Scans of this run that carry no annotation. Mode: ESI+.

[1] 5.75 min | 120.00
strong (>30%): 109.0761 98.9787 97.0794 72.0808 70.0652 63.9288 60.0446 58.0654 56.9651 56.0498

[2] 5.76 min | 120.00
strong (>30%): 109.0761 98.9787 97.0794 72.0808 70.0652 63.9288 60.0446 58.0654 56.9651 56.0498

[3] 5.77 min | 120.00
strong (>30%): 109.0761 98.9787 97.0794 72.0808 70.0652 63.9288 60.0446 58.0654 56.9651 56.0498

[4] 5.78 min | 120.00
strong (>30%): 109.0760 98.9787 97.0793 72.0808 70.0652 63.9288 60.0446 58.0654 56.9650 56.0498

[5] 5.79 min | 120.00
strong (>30%): 109.0761 98.9787 97.0794 72.0808 70.0652 63.9288 60.0446 58.0654 56.9651 56.0498

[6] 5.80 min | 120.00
strong (>30%): 109.0761 98.9787 97.0793 72.0808 70.0652 63.9287 60.0446 58.0654 56.9651 56.0498

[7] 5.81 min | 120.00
strong (>30%): 109.0761 98.9787 97.0794 72.0808 70.0652 63.9288 60.0446 59.0732 58.0654 56.0498

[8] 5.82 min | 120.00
strong (>30%): 109.0761 98.9787 97.0794 72.0808 70.0652 63.9288 60.0446 59.0732 58.0654 56.0498

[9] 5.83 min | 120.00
strong (>30%): 109.0761 98.9787 97.0794 70.0652 63.9288 60.0446 59.0732 58.0654 56.9651 56.0498

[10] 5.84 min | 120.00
strong (>30%): 109.0761 98.9787 97.0794 72.0808 70.0652 63.9288 60.0446 59.0732 58.0654 56.0498

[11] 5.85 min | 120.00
strong (>30%): 109.0761 98.9788 97.0794 72.0808 70.0652 63.9288 60.0446 59.0732 58.0654 56.0498

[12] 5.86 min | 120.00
strong (>30%): 109.0761 98.9787 97.0794 70.0652 63.9288 60.0446 59.0732 58.0654 56.9651 56.0498

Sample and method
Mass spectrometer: Q Exactive HF-X
Extract: water (water-soluble organic compounds)
Run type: standard
Material: urban dust reference material
Study: MCOH LC-Orbitrap HRMS ESI+ WSOC Dataset
Tags: high-resolution mass spectrometry, air pollution, Maldives
Accession: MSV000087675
